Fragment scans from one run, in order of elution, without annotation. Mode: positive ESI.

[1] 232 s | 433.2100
Very strong, >50%: m/z 155.0702
Strong, 15-50%: m/z 433.2068	173.0807	331.0805
Medium, 4-15%: m/z 217.1069	111.0457	156.0760	83.0499	389.1866
Weak, <4%: m/z 123.1180	127.0403	127.0767	87.0454	255.1617	119.0868	89.0607	202.1094	218.1131	97.0294	129.0553	85.0296	145.0503	101.0609	81.0713	397.7495	105.0195	345.1601	332.0880

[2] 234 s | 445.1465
Very strong, >50%: m/z 177.0546
Strong, 15-50%: m/z 145.0284	119.0858
Medium, 4-15%: m/z 178.0580	149.0618	117.0337	251.0953	146.0322
Weak, <4%: m/z 331.0870	177.0328	133.0660	120.0899	89.0399

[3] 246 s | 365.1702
Very strong, >50%: m/z 146.9818	265.0809	247.0702	275.2000
Strong, 15-50%: m/z 349.2368	164.9930
Medium, 4-15%: m/z 321.1479	81.0714	266.0894	107.0869	119.0871	257.1931	105.0714	202.1099	95.0867	248.0771	93.0711	133.1024	203.0464	145.1021	131.0866	123.1182	159.1185	293.2155	135.1181	221.0570
Weak, <4%: m/z 141.0902	173.1342

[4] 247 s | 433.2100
Very strong, >50%: m/z 155.0702
Strong, 15-50%: m/z 433.2061	173.0809
Medium, 4-15%: m/z 217.1068	111.0444	156.0738	389.1871	83.0505	129.0557
Weak, <4%: m/z 202.1094	365.1761	81.0711	89.0608	261.1382	85.0662	113.0609	384.0117	123.1185	299.1526	202.9592	157.8214	101.0610	87.0448	261.2356	83.0865	133.0889

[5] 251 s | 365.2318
Very strong, >50%: m/z 365.2304	275.2003
Strong, 15-50%: m/z 291.1955	349.2434	81.0705
Medium, 4-15%: m/z 133.1031	223.1368	95.0870	257.1938	107.0872	105.0712	93.0714	123.1184	147.1187	109.1029	91.0556	119.0872	79.0556	121.1030	202.1095	145.1029	131.0866	159.1192	292.2018	97.1023	173.1343	135.1180	121.0656

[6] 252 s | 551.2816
Very strong, >50%: m/z 551.2825
Medium, 4-15%: m/z 147.0441
Weak, <4%: m/z 184.0760	389.2363	177.0569	89.0611	119.0501	148.0491	303.0548	172.0545	133.0874	163.0423	261.8750	81.0711

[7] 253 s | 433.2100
Very strong, >50%: m/z 155.0703
Strong, 15-50%: m/z 433.2073	173.0835
Medium, 4-15%: m/z 217.1071	111.0457	156.0757	83.0505	389.1865	127.0772	81.0712
Weak, <4%: m/z 123.1173	129.0559	101.0610	87.0451	202.1102	113.0613	133.0663	83.0868	174.0862	299.1298	218.1130	137.0611	324.2201

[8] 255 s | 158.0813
Very strong, >50%: m/z 158.0838
Strong, 15-50%: m/z 86.0617	125.0045	128.9528	146.9636
Medium, 4-15%: m/z 135.9474	106.9937	97.0093	113.9656	153.9583	112.0776	90.9783	102.0931	125.9631	87.0457	90.9484	131.9759
Weak, <4%: m/z 88.9700	107.9521	100.0769	97.0026	114.9727	78.9984	114.1296	84.9610	88.9649	103.0882	131.9666

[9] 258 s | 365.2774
Very strong, >50%: m/z 307.2717	126.0527	262.2138
Strong, 15-50%: m/z 240.2320	308.2748
Medium, 4-15%: m/z 263.2172	241.2353	127.0563	262.1889
Weak, <4%: m/z 319.1490	240.2101	307.2220	301.1374	95.0867	143.0953	308.2419	81.0710	123.1183	309.2842	109.1022	107.0869	202.1105

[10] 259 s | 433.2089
Very strong, >50%: m/z 155.0702
Strong, 15-50%: m/z 433.2058	173.0809
Medium, 4-15%: m/z 111.0457	217.1074	156.0738	365.2760	389.1809	83.0498	399.2430	101.0613
Weak, <4%: m/z 365.2366	245.1404	123.1180	127.0765	126.0538	129.0559	109.1025	125.0975	202.1094	307.2766	366.2834	229.1456	81.0712	227.1295	83.0866	262.2173	199.0992

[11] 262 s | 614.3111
Very strong, >50%: m/z 467.2573
Strong, 15-50%: m/z 296.1678	468.2603	398.1868	270.1033	399.1922
Medium, 4-15%: m/z 539.2780	168.0841	382.2404	297.1714	231.0431	364.2308	275.2005	469.2567	271.1097	81.0713	216.0595	114.0374	264.1464	147.1173	540.2924	95.0872	255.0838
Weak, <4%: m/z 173.1350	117.0562	467.1937	109.0665	133.1029

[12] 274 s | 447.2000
Very strong, >50%: m/z 133.0649
Strong, 15-50%: m/z 335.2580
Medium, 4-15%: m/z 134.0682	81.0713	107.0859	113.0002	95.0870
Weak, <4%: m/z 336.2666	105.0714	261.2253	169.0285	121.1027	129.0564	279.1267	123.0822	93.0713	109.1027	119.0871	243.2130	79.0554	173.1333	297.1370	151.0768	161.1347	317.2498	91.0553	149.1339	135.1180

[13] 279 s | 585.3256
Very strong, >50%: m/z 585.3234
Medium, 4-15%: m/z 101.0613	89.0610	221.2126
Weak, <4%: m/z 119.8877

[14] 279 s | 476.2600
Very strong, >50%: m/z 133.0649
Strong, 15-50%: m/z 297.1329
Medium, 4-15%: m/z 134.0682	298.1367	279.1237	129.0567
Weak, <4%: m/z 151.0766	81.0347	111.0448	147.0673	83.0506	105.0713	107.0865

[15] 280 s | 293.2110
Very strong, >50%: m/z 95.0496	275.2005	223.1326	293.2152	149.0963
Strong, 15-50%: m/z 163.1119	107.0859	125.0964	133.1013	97.1017	93.0704	81.0704	95.0859	119.0870	145.1031	147.1169	83.0862	79.0547	121.1028	276.2088	105.0714
Medium, 4-15%: m/z 159.1190	257.1938	90.9781	109.1028	91.0555	123.1185	131.0872

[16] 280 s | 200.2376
Very strong, >50%: m/z 200.2372	128.1435
Strong, 15-50%: m/z 128.9509	146.9615
Medium, 4-15%: m/z 101.0614	131.9758	153.9578	100.0770	135.9466
Weak, <4%: m/z 95.0865	83.0867	158.9631	88.9697	132.9705	85.0658	129.1481	86.0614	155.9765	114.0563	90.9492	176.9738	114.9733	100.1134	125.9627	183.1767	81.0711	116.1452	114.0928

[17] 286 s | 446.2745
Very strong, >50%: m/z 133.0648
Strong, 15-50%: m/z 230.2481	138.0553
Medium, 4-15%: m/z 297.1389	81.0709	446.2811
Weak, <4%: m/z 186.0789	279.1261	135.0818	119.0872	129.0555	123.1184	111.0451	235.7571	99.0452	126.0566	95.0868	159.1187	285.0806	260.0372	155.0710	264.0179

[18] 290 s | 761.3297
Very strong, >50%: m/z 321.0490	293.0543
Strong, 15-50%: m/z 184.0734	261.0282	279.0383	170.9965	715.3228	455.1062	189.0098	158.9987	311.0647	275.0439	317.1792	177.0067	322.0520	437.0975	219.0177
Medium, 4-15%: m/z 297.0490	716.3259	149.0123	203.0259	201.0097	237.0319	291.0437	98.9768	131.0033	339.0665	309.0548

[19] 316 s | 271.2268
Very strong, >50%: m/z 95.0873	97.1029	81.0715	83.0872	109.1030	217.1990
Strong, 15-50%: m/z 123.1188	85.0665	111.1187	121.1032	90.0566	135.1190	99.0822	235.2101	147.1191	137.1346	113.0980	161.1351	133.1033	225.2254	207.2145	119.0875	85.1028	107.0874	93.0716
Medium, 4-15%: m/z 151.1506	253.2165	165.1302

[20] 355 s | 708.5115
Very strong, >50%: m/z 495.2656	607.3908	551.3281	439.2030
Strong, 15-50%: m/z 663.4529	496.2689	608.3939	383.1403	664.4564	552.3315	440.2062
Medium, 4-15%: m/z 327.0777	384.1439	609.3976	497.2724	665.4598
Weak, <4%: m/z 553.3347	328.0806	441.2094	134.9819	89.0604	117.0909	597.4836

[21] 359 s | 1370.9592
Very strong, >50%: m/z 495.2656	663.4531	551.3281	607.3907
Strong, 15-50%: m/z 439.2030	664.4566	496.2690	608.3940	552.3314	383.1404
Medium, 4-15%: m/z 440.2064	708.5106	709.5144
Weak, <4%: m/z 327.0773	665.4598	384.1434	497.2719	609.3993	553.3339	441.2085

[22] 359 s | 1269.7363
Very strong, >50%: m/z 607.2913
Strong, 15-50%: m/z 608.2943	547.2698
Medium, 4-15%: m/z 548.2725
Weak, <4%: m/z 461.2332	609.2960	460.2248	473.2420	608.1564	575.2737

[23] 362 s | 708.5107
Very strong, >50%: m/z 495.2657	439.2032
Strong, 15-50%: m/z 607.3911	551.3285	496.2691	663.4533	383.1406	608.3942	552.3318	664.4568	440.2065
Medium, 4-15%: m/z 327.0781	384.1439	497.2717	609.3967	665.4612	553.3337
Weak, <4%: m/z 441.2086	328.0807	385.1454

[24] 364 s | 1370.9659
Very strong, >50%: m/z 495.2655	663.4531	439.2030
Strong, 15-50%: m/z 664.4569	551.3280	607.3909	496.2690	608.3945	552.3314	383.1405	440.2064
Medium, 4-15%: m/z 665.4601	117.0912	497.2725	708.5090	327.0823	709.5283	384.1493	553.3464	609.4120	495.1962
Weak, <4%: m/z 175.1352	663.3478	441.2156	115.0761	233.1777	1259.4159	1258.9933

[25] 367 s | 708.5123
Very strong, >50%: m/z 495.2656	439.2031	607.3912	551.3281
Strong, 15-50%: m/z 663.4532	496.2690	608.3941	383.1404	664.4564	552.3321	440.2062
Medium, 4-15%: m/z 327.0771	134.9819	384.1446	597.4844	497.2738	665.4575	609.3961	117.0914	87.0446
Weak, <4%: m/z 101.0601	328.0798	553.3356	81.0705	95.0859	598.4842	441.2161	551.2502

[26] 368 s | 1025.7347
Very strong, >50%: m/z 1025.7327
Medium, 4-15%: m/z 959.5656
Weak, <4%: m/z 497.8377	330.2771	506.8337	155.1938	541.3143	125.9772	447.1485

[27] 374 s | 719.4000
Very strong, >50%: m/z 719.3971
Medium, 4-15%: m/z 599.4475
Weak, <4%: m/z 95.0866	184.0748	600.4568	640.5466	101.0611	81.0712	109.1023	237.9550	97.1022	85.1017	433.2514	87.0451	133.0873	349.2808	108.0133	88.9801

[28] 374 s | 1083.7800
Very strong, >50%: m/z 1083.7742
Weak, <4%: m/z 853.3518	853.0810	124.9587	207.2209

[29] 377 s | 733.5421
Very strong, >50%: m/z 733.5446
Medium, 4-15%: m/z 134.9817	621.4899	184.0760	81.0711	622.4993	95.0867
Weak, <4%: m/z 109.1024	117.0920	283.2677	101.0610	93.0708	623.5070	599.5162	373.1435	85.0773	287.1192	115.0769	255.2346	338.2797	177.8597	81.0668

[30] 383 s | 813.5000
Very strong, >50%: m/z 813.5075	184.0733
Strong, 15-50%: m/z 131.1070
Medium, 4-15%: m/z 87.0454	86.0978	533.2816	117.0925	101.0611	535.2985	89.0610	95.0868	203.1656	109.1023	145.1241	185.0795	534.2895	81.0709
Weak, <4%: m/z 221.1767	93.0711	682.4271	129.0930	149.1186	293.2352	121.1020	146.9835	638.4916	542.5017	107.0866

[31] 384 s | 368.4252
Very strong, >50%: m/z 368.4250
Strong, 15-50%: m/z 324.3257
Medium, 4-15%: m/z 325.3282
Weak, <4%: m/z 95.0867	324.2892	327.2338	335.3000	109.1022	87.0455	97.1019	85.1025

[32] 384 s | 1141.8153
Very strong, >50%: m/z 1141.8132
Medium, 4-15%: m/z 189.8142	827.4849	250.8919	365.7434

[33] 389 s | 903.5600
Very strong, >50%: m/z 581.2386	582.2438
Strong, 15-50%: m/z 625.2666	583.2519
Medium, 4-15%: m/z 550.2277	521.2256	522.2352	549.2220	409.2035	861.5457	450.2101	575.2767	551.2305	584.2618	126.1037	515.2516	576.2729	128.1192	555.2660	523.2385
Weak, <4%: m/z 828.5151	89.0608	481.2283	459.2245	662.3143	89.0560	87.0451	81.0710

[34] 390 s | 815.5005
Very strong, >50%: m/z 184.0734	815.5023
Medium, 4-15%: m/z 86.0977	95.0869	636.6019	151.0772	125.0012
Weak, <4%: m/z 109.1023	81.0709	101.0611	135.1180	117.0921	262.2555	89.0603	654.6091	121.1018	83.0867	339.2949	185.0786	87.0447	313.1642	368.1507	85.0773	104.1082	107.0869	87.0728	235.9544	115.9744

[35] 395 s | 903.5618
Very strong, >50%: m/z 581.2388	582.2454
Strong, 15-50%: m/z 583.2510	549.2132	625.2694
Medium, 4-15%: m/z 550.2137	861.5682	450.2129	554.2639	522.2341	409.2073	860.5565	593.2442
Weak, <4%: m/z 521.2247	551.2324	584.2672	481.2292	555.2640	523.2379	482.2387	83.0866	495.2439	575.2665	661.3094	87.0450	496.2492	435.1899	871.5483

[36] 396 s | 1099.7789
Very strong, >50%: m/z 553.3896	313.1804	569.3636
Strong, 15-50%: m/z 554.3931	570.3660
Medium, 4-15%: m/z 314.1841	329.1605	571.3713
Weak, <4%: m/z 105.0020	555.4026	263.2024	537.9517	517.7985	169.2191	218.9488	101.0586

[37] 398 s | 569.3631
Very strong, >50%: m/z 569.3656
Strong, 15-50%: m/z 109.1013	329.1603
Medium, 4-15%: m/z 311.2986
Weak, <4%: m/z 81.0709	185.1193	135.0551	215.1302	509.9033	121.1028	269.2495	95.0867

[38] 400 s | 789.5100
Very strong, >50%: m/z 789.5116
Strong, 15-50%: m/z 184.0735	533.2712
Medium, 4-15%: m/z 511.2860	534.2779	512.2943	86.0979	198.9771	101.0611
Weak, <4%: m/z 613.4902	81.0712	87.0453	95.0871	185.0788	109.1019	117.0927	125.0012	483.2898	614.4867	655.5007	115.0762	93.0707	83.0869	553.4005	489.2925	121.1024	107.0867	85.0296

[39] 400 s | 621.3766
Very strong, >50%: m/z 313.1806	553.3901
Strong, 15-50%: m/z 554.3931	314.1839
Medium, 4-15%: m/z 555.4020
Weak, <4%: m/z 105.0017	89.0608	133.0870	282.2830	87.0458	263.2009	514.3569	467.7523	89.0722	83.0869	117.0926	89.1081	87.0928	296.2997	116.8404	396.1425	95.0869	106.0861	202.7660	113.9081

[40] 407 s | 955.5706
Very strong, >50%: m/z 955.5741
Medium, 4-15%: m/z 81.0708	95.0863
Weak, <4%: m/z 87.0455

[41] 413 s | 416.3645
Very strong, >50%: m/z 151.0754	416.3648
Strong, 15-50%: m/z 191.1066	150.0676
Medium, 4-15%: m/z 152.0804	164.0833	177.0909	192.1101
Weak, <4%: m/z 122.0729	205.1226	123.0809	138.0676	95.0860	135.0807	206.1277	83.0861	373.3108	163.0758	165.0900	178.0951	137.0598	153.0861

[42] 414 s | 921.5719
Very strong, >50%: m/z 497.2561	581.2391	582.2441
Strong, 15-50%: m/z 498.2597	643.2753	583.2512	599.2710	555.2682	625.2781	570.2919	549.2216
Medium, 4-15%: m/z 644.2867	571.2960	861.5543	521.2283	450.2108	642.2744	483.2396	600.2599	879.5703	584.2654	409.2067	601.2657	554.2579	860.5497	904.5884	626.2769	435.1900

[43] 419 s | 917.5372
Very strong, >50%: m/z 579.2231	639.2419
Strong, 15-50%: m/z 580.2281	640.2476	621.2333	638.2416	561.2112	622.2513
Medium, 4-15%: m/z 593.2532	533.2271	594.2468	562.2258	551.2296	577.2162	578.2200	564.2096	575.2759
Weak, <4%: m/z 595.2347	83.0867	87.0452	637.2372	581.2426	899.5490	623.2518	641.2663	461.2052	97.1023	490.0632

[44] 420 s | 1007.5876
Very strong, >50%: m/z 939.5992	940.6068
Strong, 15-50%: m/z 683.3765	659.3724
Medium, 4-15%: m/z 941.6252	650.3362	684.3718	405.1420	78.9740
Weak, <4%: m/z 219.0350	83.0474	83.9107

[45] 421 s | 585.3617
Very strong, >50%: m/z 313.1805	345.1528
Strong, 15-50%: m/z 314.1838	346.1556	585.3625
Medium, 4-15%: m/z 312.1729	347.1496	295.1705	263.1982
Weak, <4%: m/z 345.1126	315.1841	313.1302	95.0867	115.0764

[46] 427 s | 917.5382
Very strong, >50%: m/z 579.2235	639.2441
Strong, 15-50%: m/z 580.2240	640.2474	561.2119	621.2357	638.2372	575.2773
Medium, 4-15%: m/z 551.2388	622.2462	478.2056	473.2437	562.2202
Weak, <4%: m/z 593.2447	606.6822	83.0865	87.0452	641.2679	533.2222	881.5000	146.9826	607.2192	449.8413	491.5187	401.3188	525.1179	81.0714	75.0852

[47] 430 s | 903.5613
Very strong, >50%: m/z 460.2250	520.2457	903.5588	519.2384	492.2527
Strong, 15-50%: m/z 461.2296	606.2823	581.2399	505.2337	459.2190	607.2863	493.2576	575.2641	547.2727	521.2501
Medium, 4-15%: m/z 635.2970	593.2847	582.2526	886.5754	533.2642	506.2369	473.2410	583.2390	515.2558	887.5761	548.2838	576.2745	477.2398

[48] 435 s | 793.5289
Very strong, >50%: m/z 793.5212
Strong, 15-50%: m/z 184.0734	195.0032	146.9840
Medium, 4-15%: m/z 86.0978	198.9761	81.0712	87.0453
Weak, <4%: m/z 95.0870	751.6994	283.2664	335.2602	133.0871	85.0774	109.1026	378.4234	144.0483

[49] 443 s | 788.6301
Very strong, >50%: m/z 184.0734	608.5621
Strong, 15-50%: m/z 262.2529	280.2635	198.9742	609.5651	626.5706	590.5489	185.0795
Medium, 4-15%: m/z 298.2790	81.0712	95.0870	109.1024	86.0974	281.2683	627.5815	610.5775	121.1027	125.0010	97.1024	93.0709
Weak, <4%: m/z 79.0553	119.0867	263.2381	328.3235	133.1019	788.6191	107.0867

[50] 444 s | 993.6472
Very strong, >50%: m/z 993.6484
Strong, 15-50%: m/z 683.3621	713.4099
Medium, 4-15%: m/z 405.1432	684.3815	97.0299	714.4221	85.0294	521.3138
Weak, <4%: m/z 109.1026	522.3186	347.0984	365.1098	290.3405	243.0850	285.7985	551.3557	211.0151	81.0713	205.9254

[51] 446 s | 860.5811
Very strong, >50%: m/z 792.5956	793.5990
Medium, 4-15%: m/z 794.6006
Weak, <4%: m/z 104.9937	814.5883	482.3166	792.3827	376.3255

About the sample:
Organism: Zea mays
Instrument: Q-Exactive
Study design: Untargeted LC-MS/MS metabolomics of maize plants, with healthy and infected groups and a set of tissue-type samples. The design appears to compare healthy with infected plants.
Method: Q-Exactive LC-MS/MS
Health: infected
Project: 3D-Maize I
Accession: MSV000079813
